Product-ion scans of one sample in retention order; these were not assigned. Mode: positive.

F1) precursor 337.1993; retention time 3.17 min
Main peaks, over 25%: [337.2004]
Other peaks, up to 25%: [192.0690 216.0359 265.1391 285.1373 335.1854 335.2289]

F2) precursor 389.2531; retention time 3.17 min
Main peaks, over 25%: [389.2519]
Other peaks, up to 25%: [81.0645 107.0477 108.0465 133.1007 145.0633 151.1048 152.0675 154.0174 164.0784 197.0083 197.0954 203.0663 218.1301 227.1286 233.0745 233.1106 246.9816 258.0971 261.1855 279.1099 282.0792 290.1920 291.0979 292.1553 309.1874 311.2190 333.1664 333.1987 338.1067 353.1576 353.2791 354.2253 387.1811 387.2167 387.2793]

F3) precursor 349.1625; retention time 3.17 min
Main peaks, over 25%: [349.1600]
Other peaks, up to 25%: [127.0721 144.1339 151.1126 165.0906 177.0551 181.0361 181.0849 189.0955 194.2292 196.9873 207.0983 207.1383 213.0862 220.0730 225.1535 234.1143 238.1101 246.0319 266.0699 275.0883 285.0249 291.1258 293.1406 293.2110 295.0872 307.1779 309.1591 314.1521 318.1450 319.0894 329.0937 333.1963 340.1465 347.1583 347.1835]

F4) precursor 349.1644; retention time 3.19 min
Main peaks, over 25%: [349.1623]
Other peaks, up to 25%: [95.0465 113.0551 127.0702 127.1110 139.0735 165.0899 171.1013 177.1100 180.0448 197.0130 206.0927 207.0993 217.0756 235.0905 241.0741 245.0802 251.1040 254.1165 259.0497 259.1254 263.0952 266.1082 271.1060 290.1483 291.1141 291.1616 291.1988 316.1360 325.1044 331.1478 332.1634 340.1357 347.0639 347.1179 347.1762]

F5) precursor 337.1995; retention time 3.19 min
Main peaks, over 25%: [337.1977]
Other peaks, up to 25%: [95.0432 113.0933 125.0933 127.0696 151.1076 153.0775 161.1360 167.1064 197.1180 222.0707 225.1522 231.0807 233.0897 263.1278 283.0213 285.0612 291.1815 335.1867]

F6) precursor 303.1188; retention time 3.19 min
Main peaks, over 25%: [303.1212]
Other peaks, up to 25%: [95.0797 97.0595 104.0353 105.0306 123.0435 123.0709 135.0461 141.0861 149.0323 159.0662 167.0636 169.0698 170.0661 175.0299 177.9705 179.0394 187.0452 195.0307 196.1627 201.0418 203.0346 205.0889 233.1019 235.9630 243.1362 243.1981 247.1677 251.0704 261.0445 267.1928 269.0757 275.0754 287.1581 299.0700 301.1736]

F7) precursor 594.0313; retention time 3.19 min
Main peaks, over 25%: [89.0552 133.0834 177.1128 191.0714 337.1089 365.1344 574.3374 591.3080]
Other peaks, up to 25%: [126.0560 185.1141 233.0753 237.1071 243.1786 249.1475 255.0907 267.0951 267.1550 279.1195 281.1667 297.1182 311.1310 313.0498 365.1895 379.7478 389.1067 412.3473 417.2552 433.2196 460.1603 479.2591 492.2460 493.2811 495.1002 516.2986 537.3099 592.3318]

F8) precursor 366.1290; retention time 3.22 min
Main peaks, over 25%: [123.0362 194.0900 195.0966 243.0983 259.1311 260.1219 279.1406 285.0888 307.1164 364.1803 364.2180]
Other peaks, up to 25%: [81.0366 117.0624 125.0921 127.1061 139.1056 159.1178 161.0896 161.1362 181.0537 181.0875 198.9738 205.0586 226.1041 229.9900 233.0712 238.1045 248.0829 250.1199 265.1359 267.1499 277.1463 281.1391 305.1682 307.1556 309.1711]

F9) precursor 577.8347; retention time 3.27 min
Main peaks, over 25%: [337.1042 365.1380 575.3170]
Other peaks, up to 25%: [80.0485 87.0407 89.0511 139.0750 155.0955 177.1109 178.1177 179.1047 228.0884 233.0824 243.1296 250.1039 251.1644 261.1077 268.1639 319.1964 322.9965 330.9336 333.1716 335.1790 351.1774 363.1310 366.1455 373.1065 382.1485 387.1451 443.2231 499.2258 521.2986 567.8080 570.7435 576.1901 576.3143]

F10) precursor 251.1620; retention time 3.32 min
Main peaks, over 25%: [251.1602]
Other peaks, up to 25%: [129.0871 130.1261 157.0237 163.1186 164.1440 185.0472 191.1549 194.0863 204.0783 214.0493 223.0451 224.0624 226.9520 229.0804 233.1565 233.1940 244.1194 249.1477]

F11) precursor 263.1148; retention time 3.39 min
Main peaks, over 25%: [261.1087]
Other peaks, up to 25%: [263.1163]

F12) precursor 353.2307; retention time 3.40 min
Main peaks, over 25%: [353.2301]
Other peaks, up to 25%: [99.0765 111.0770 123.0877 163.0499 175.1563 195.0556 205.1136 206.9708 215.0230 217.0836 220.0231 220.1019 229.0952 234.1319 243.1302 245.0685 252.0908 258.0992 265.1772 271.1958 281.1829 282.1503 283.1401 295.0877 299.0942 303.1076 311.0555 315.1999 319.1883 335.1779 336.1202 343.1575 351.1732 351.2166 351.2522]

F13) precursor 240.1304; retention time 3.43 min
Main peaks, over 25%: [163.0732]
Other peaks, up to 25%: [105.0294 117.0871 164.0762]

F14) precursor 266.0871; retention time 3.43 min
Main peaks, over 25%: [105.0295 163.0703 235.0082 253.0147]
Other peaks, up to 25%: [89.9347 91.0489 106.9392 108.9692 117.0850 121.0990 125.0582 136.9624 145.0525 148.9879 153.0935 164.0819 165.0176 182.9788 187.0035 189.1276 191.0756 192.1156 193.9625 200.9816 204.9717 205.0142 205.1468 209.0241 209.1046 211.9963 212.9863 213.9864 222.9941 233.1525 255.0201 264.1161]

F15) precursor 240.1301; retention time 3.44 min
Main peaks, over 25%: [163.0732]
Other peaks, up to 25%: [105.0293 117.0873 123.0412 164.0762]

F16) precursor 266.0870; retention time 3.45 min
Main peaks, over 25%: [105.0321 163.0731 235.0074 253.0148]
Other peaks, up to 25%: [83.0815 95.0816 101.0563 106.0220 116.9808 117.0849 123.0607 151.0251 155.1031 159.1159 161.1120 163.0014 170.9758 171.0621 175.1286 182.9801 189.1704 198.0781 200.9780 203.0562 205.0386 205.1523 207.0331 208.0333 209.0181 210.0199 212.9828 223.0076 236.0103 241.0391 250.9935 254.0184]

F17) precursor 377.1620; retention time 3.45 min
Main peaks, over 25%: [258.1013]
Other peaks, up to 25%: [197.0798 206.0897 209.0697 259.0995]

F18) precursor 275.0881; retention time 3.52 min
Main peaks, over 25%: [275.0889]
Other peaks, up to 25%: [91.0509 93.0659 101.0608 112.0275 117.0865 121.0972 153.0839 161.0965 163.1118 169.0889 193.0898 199.0785 201.0757 202.0479 211.9358 213.1626 228.0980 230.0483 230.0976 242.0688 244.1461 247.0820 257.0075 267.1385 273.1926]

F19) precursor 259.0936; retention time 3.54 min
Main peaks, over 25%: [259.0936]

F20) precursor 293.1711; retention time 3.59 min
Main peaks, over 25%: [123.0357 183.0975 293.1702]
Other peaks, up to 25%: [93.0661 99.0781 103.0729 107.0825 117.0643 123.0750 124.0790 125.0932 125.1166 135.0773 151.0661 151.1140 153.1248 155.1006 175.1042 177.0848 187.1168 193.0503 193.1534 215.1849 229.0250 231.1054 231.1722 235.1257 242.0787 246.9241 250.1135 259.0611 259.1728 277.1880 285.1009 291.1256 291.1806]

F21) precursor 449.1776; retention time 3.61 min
Main peaks, over 25%: [449.1788]
Other peaks, up to 25%: [133.0613 135.0802 167.1073 197.0479 206.1140 208.0486 227.1238 237.1098 241.1395 249.1122 249.1508 259.1576 277.0818 291.1682 304.1028 312.1135 321.0287 328.8379 331.1077 333.0975 351.2193 377.0117 379.0680 393.1508 394.1173 397.2326 407.0475 408.2579 411.2503 429.2485 430.2514 433.2991 446.2701 447.2346 447.2748]

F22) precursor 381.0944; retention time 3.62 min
Main peaks, over 25%: [233.0786 381.0894]
Other peaks, up to 25%: [88.0710 107.0891 110.1018 121.0611 122.0683 125.0551 135.1156 151.1029 183.0307 187.1521 191.1081 226.1198 235.1657 258.1506 259.1397 261.1480 263.1581 263.1988 267.1173 269.0503 277.1378 279.9813 282.0841 285.2367 287.8885 308.0654 321.1434 326.1898 330.0533 335.2261 363.1810 371.1761 379.1700 379.2057]

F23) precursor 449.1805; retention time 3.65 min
Main peaks, over 25%: [149.0568 449.1785]
Other peaks, up to 25%: [89.0541 97.0595 102.0634 105.0295 106.0303 141.0735 149.0244 149.0882 150.0606 179.1024 193.0844 207.1232 221.0818 229.0651 237.0801 245.0742 249.1482 251.1246 278.1122 282.1028 293.1722 296.0999 331.1682 335.1706 338.0276 341.1011 378.2280 389.1780 393.0941 423.0027 429.2419 431.2414 443.1886 447.2375]

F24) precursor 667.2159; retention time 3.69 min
Main peaks, over 25%: [337.1061 353.1000 354.1067]
Other peaks, up to 25%: [338.1040 339.1175 353.1511 353.2304 355.1037 665.3003 665.4418]

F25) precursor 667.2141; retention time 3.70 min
Main peaks, over 25%: [337.1060 353.0990]
Other peaks, up to 25%: [141.0674 182.1200 247.0811 274.1838 283.1451 301.1671 323.1499 333.1917 336.2192 337.1963 338.1103 349.1941 350.1745 351.1752 351.2463 354.0977 355.1038 377.2438 393.2367 397.1068 412.1145 429.1904 465.2786 484.2227 512.2718 535.0893 549.0221 601.3251 609.2523 636.2128 663.3329 663.9999 665.3523 665.4324]

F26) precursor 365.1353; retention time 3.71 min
Main peaks, over 25%: [365.1363]
Other peaks, up to 25%: [89.0184 123.1070 137.0931 148.0491 149.0913 153.0825 155.1066 160.0592 161.0943 180.9850 181.0814 195.1359 210.2130 215.0690 219.1127 235.1555 242.0625 249.1448 251.1881 256.1944 259.2128 261.1117 265.0960 270.1020 275.1011 303.6685 323.0658 327.1282 347.2279 348.2249 348.2599 351.2163 363.0940 363.2144 363.2495]

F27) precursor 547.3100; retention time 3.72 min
Main peaks, over 25%: [337.1060 545.3317]
Other peaks, up to 25%: [97.0623 99.0750 167.1165 171.0992 189.1090 199.0946 217.1070 227.1272 233.0790 245.1390 259.0173 261.1145 277.1395 279.1222 311.2190 333.1655 338.1104 341.1892 359.1990 360.2185 369.2214 373.2018 387.2512 390.2132 415.2408 475.1530 511.3004 529.2983 532.2477 544.2726 544.3207 545.2388 545.2662 547.3028]

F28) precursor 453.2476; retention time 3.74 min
Main peaks, over 25%: [451.2648 453.2440]
Other peaks, up to 25%: [99.0430 149.0380 149.0615 161.0947 189.1151 193.0831 201.1190 202.0714 203.1555 209.1490 264.1280 265.1434 283.0648 285.0873 290.0813 293.1349 296.1546 305.1773 307.0948 319.1253 341.1162 348.0981 349.1331 350.0886 375.2238 385.1903 388.0538 399.2308 402.2726 408.0337 409.0773 437.2526 450.7023 451.2279]

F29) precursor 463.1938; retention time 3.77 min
Main peaks, over 25%: [463.1965]
Other peaks, up to 25%: [127.1126 141.0860 149.0440 154.1227 160.0725 191.1456 195.1012 205.0923 209.1576 246.1440 259.0637 261.1076 267.0509 275.1481 282.0830 298.1614 300.1477 324.0534 343.1266 345.2123 347.1093 348.9767 364.2100 387.0593 390.2438 404.1737 407.0852 425.2666 429.2874 442.2806 451.0122 455.2581 461.1786 461.2558 461.3311]

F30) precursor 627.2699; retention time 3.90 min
Main peaks, over 25%: [624.0354 625.2532 625.3194 627.2651]
Other peaks, up to 25%: [157.0970 221.1176 227.0599 227.1274 241.9489 255.1794 311.1507 315.0632 319.1738 333.1714 337.1081 337.2293 338.1105 343.1637 365.1347 366.1383 369.1973 433.2281 436.2217 487.5484 496.2437 541.0174 578.2986 581.2976 590.3231 591.4139 607.3469 611.3284 623.0280 624.2966 624.3318 625.0432]

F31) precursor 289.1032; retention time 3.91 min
Main peaks, over 25%: [289.1045]
Other peaks, up to 25%: [85.1029 99.0399 113.0583 133.0966 141.9999 159.0293 161.0677 173.1313 176.9553 220.9669 226.1083 227.1899 240.1127 246.1068 267.1589 269.1445 270.1434 272.2114 283.0655 287.1124]

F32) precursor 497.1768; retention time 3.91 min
Main peaks, over 25%: [497.1823]
Other peaks, up to 25%: [95.0069 130.0571 131.0694 164.0778 172.1119 183.1320 184.0600 191.1038 191.1777 207.0979 233.0750 238.0761 261.1104 279.1704 283.0735 283.1777 289.0958 293.2051 376.3058 390.0850 408.2142 409.1306 440.2587 451.0913 457.5324 458.3544 462.2249 477.2831 477.3236 479.2878 480.2995 494.0208 494.2330 495.2387 495.2834]

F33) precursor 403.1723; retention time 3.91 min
Main peaks, over 25%: [401.2319 403.1746]
Other peaks, up to 25%: [85.0602 115.9554 134.9661 142.0609 149.0945 151.1443 158.1147 163.0706 164.9888 189.0848 197.0749 212.9925 216.1028 231.1100 233.1164 241.1017 245.0808 245.1443 255.2081 257.1864 267.1208 281.2458 310.2574 313.1685 337.1088 340.2836 361.0448 367.1585 373.1849 376.1579 387.2539 399.1529 401.1550 401.1962]

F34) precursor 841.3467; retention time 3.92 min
Main peaks, over 25%: [841.3464]
Other peaks, up to 25%: [167.0815 178.0943 211.1135 221.1269 274.1484 279.1712 339.1922 351.1419 359.2247 399.2180 481.2167 525.2484 538.3295 541.2368 560.5460 601.2651 625.8014 651.1889 654.3306 661.3002 662.2769 673.5829 721.3003 722.3259 723.3430 764.9368 781.0728 781.3264 782.3334 783.3341 786.0660 837.3509 839.3369 839.4011 839.5255]

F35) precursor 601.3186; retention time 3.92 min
Main peaks, over 25%: [365.1360 366.1395 598.3295 599.3288]
Other peaks, up to 25%: [117.0879 133.0926 175.1305 195.1103 212.1006 227.1277 233.1715 287.1632 301.0765 327.1511 329.0596 337.1040 345.1577 397.2207 407.0580 409.2105 410.2207 413.2139 414.2249 415.1914 416.2808 436.1636 437.2167 438.2197 482.1376 533.2066 565.1945 565.2798 565.3080 583.3139 584.3168 599.4468]

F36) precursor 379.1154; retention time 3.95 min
Main peaks, over 25%: [379.1161]
Other peaks, up to 25%: [107.0771 129.0640 137.0970 143.1042 170.0575 195.1123 199.0608 209.1199 209.1507 211.0870 211.1477 214.0897 215.1808 223.1315 224.1041 237.0696 245.1529 249.1128 257.0778 261.1525 261.1822 267.0571 273.1468 278.1367 282.2008 283.1097 314.0210 322.2766 339.0735 339.1469 354.0645 363.2177 372.2388 377.2314 377.2615]

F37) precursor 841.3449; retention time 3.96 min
Main peaks, over 25%: [841.3450]
Other peaks, up to 25%: [143.0862 169.0947 173.1052 193.0995 196.1311 209.1119 212.9681 279.1743 339.1982 369.1948 399.2150 400.2321 411.1552 437.2319 476.2278 476.8012 481.2117 493.2866 541.2474 553.6624 601.2723 661.2827 662.2887 721.2423 721.3105 722.3052 723.3118 724.3188 754.2986 781.3281 782.3231 783.3300 807.4517 839.4274 839.4950]

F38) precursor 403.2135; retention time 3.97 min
Main peaks, over 25%: [403.2094]
Other peaks, up to 25%: [125.0905 149.0559 161.0919 163.0535 163.0737 175.1062 179.0878 192.0252 201.1449 243.1329 244.1797 245.0542 266.2275 282.8500 283.1359 287.1227 296.0723 303.0147 322.0616 331.0558 331.1346 345.2323 346.1627 347.0774 364.7000 366.3078 368.6997 371.2334 383.1650 384.2750 386.1569 401.1732 401.2209 401.2505 401.3028]

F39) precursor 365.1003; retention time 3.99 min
Main peaks, over 25%: [365.1016]
Other peaks, up to 25%: [87.0396 101.0162 129.0670 149.0549 154.1161 163.0622 166.1287 168.0615 177.1520 180.9893 203.1271 207.1422 213.1542 217.1295 219.0994 228.1499 237.0578 242.0793 246.1129 255.0640 263.0845 263.1580 278.1237 283.1063 286.0140 319.1151 322.1488 323.0732 329.2121 348.1487 349.2499 357.6707 363.1624 363.2219 363.2509]

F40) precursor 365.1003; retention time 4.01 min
Main peaks, over 25%: [180.9864 365.0993]
Other peaks, up to 25%: [109.0197 120.0738 121.0967 139.0040 144.0866 162.9772 181.9896 184.0704 191.1009 194.0915 198.9980 203.0267 203.0867 218.1622 227.1817 237.0503 240.1923 247.0978 255.0636 263.2322 266.1449 278.9181 293.1090 301.0730 301.1685 305.8978 321.2396 322.1654 327.0206 343.1512 363.1374 363.1770 363.2086 363.2585]

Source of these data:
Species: Homo sapiens
Acquired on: maXis
Material: skin
Clinical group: healthy
Data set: DrugMetabolism
MassIVE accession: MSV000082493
